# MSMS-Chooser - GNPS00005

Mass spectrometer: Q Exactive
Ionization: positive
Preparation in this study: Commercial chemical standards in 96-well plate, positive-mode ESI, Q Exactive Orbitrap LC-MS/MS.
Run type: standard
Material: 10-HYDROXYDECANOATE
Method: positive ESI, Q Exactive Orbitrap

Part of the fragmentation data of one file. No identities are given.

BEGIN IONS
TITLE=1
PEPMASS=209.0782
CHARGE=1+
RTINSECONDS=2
209.0786 100
57.0707 5
191.0677 5
84.9603 4
149.0599 4
149.0960 3
86.0970 3
93.0703 3
100.1124 3
121.1014 3
125.0963 3
151.0755 3
113.0600 2
176.9082 2
82.0893 2
57.9457 2
END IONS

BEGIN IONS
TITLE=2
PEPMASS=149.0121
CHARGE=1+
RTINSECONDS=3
84.9604 100
102.9708 15
121.0287 15
120.9812 5
93.0705 3
107.0861 3
121.1017 3
105.9634 3
65.0394 2
END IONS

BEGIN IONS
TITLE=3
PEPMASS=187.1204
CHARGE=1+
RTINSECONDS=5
175.0016 100
187.1205 54
84.9604 45
176.9807 20
56.9657 12
160.9860 12
70.0660 7
102.9707 7
150.8988 6
92.0303 5
74.0867 5
103.8493 5
55.0589 5
END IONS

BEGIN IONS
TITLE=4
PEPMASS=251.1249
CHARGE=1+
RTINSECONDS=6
251.1255 100
193.0840 17
84.9604 9
216.2236 5
209.7616 4
184.0958 4
70.9395 4
54.0191 4
54.0373 3
END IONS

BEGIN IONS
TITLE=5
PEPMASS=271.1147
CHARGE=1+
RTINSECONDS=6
271.1161 100
197.0789 99
123.0420 84
186.2219 42
260.9330 31
84.9603 27
125.0214 26
146.1892 22
203.9127 22
56.9655 20
146.0743 19
150.9201 19
178.0699 19
69.9316 18
98.0946 18
144.8935 17
END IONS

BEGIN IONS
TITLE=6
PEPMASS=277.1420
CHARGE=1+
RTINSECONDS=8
277.1414 100
245.1064 16
262.9293 12
263.1166 7
235.1696 5
230.9568 4
109.1235 3
82.9077 3
98.0430 3
END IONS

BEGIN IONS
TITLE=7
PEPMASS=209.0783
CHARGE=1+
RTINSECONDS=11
209.0787 100
57.0707 5
84.9604 4
153.0913 3
123.0807 3
107.0859 3
191.0679 3
193.1229 3
121.1018 3
149.0601 2
121.0626 2
86.0971 2
163.0731 2
157.8414 2
76.0198 2
63.9015 2
END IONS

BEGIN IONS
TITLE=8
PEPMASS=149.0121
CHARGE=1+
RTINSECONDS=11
84.9604 100
102.9708 17
121.0288 17
120.9812 5
107.0860 4
121.1016 4
105.9634 3
65.0395 3
56.9657 3
111.0445 3
93.0704 2
62.9825 2
END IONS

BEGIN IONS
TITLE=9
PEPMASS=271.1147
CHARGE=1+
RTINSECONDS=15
271.1148 100
197.0790 70
123.0421 49
186.2216 32
242.9208 23
260.9331 21
64.0555 20
232.9381 19
91.9193 18
130.8687 18
113.0222 17
62.0757 16
END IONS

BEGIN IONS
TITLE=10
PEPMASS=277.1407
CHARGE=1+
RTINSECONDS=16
277.1413 100
262.9290 14
271.1432 4
128.1451 3
204.9194 3
135.8660 3
159.0661 3
60.0305 2
END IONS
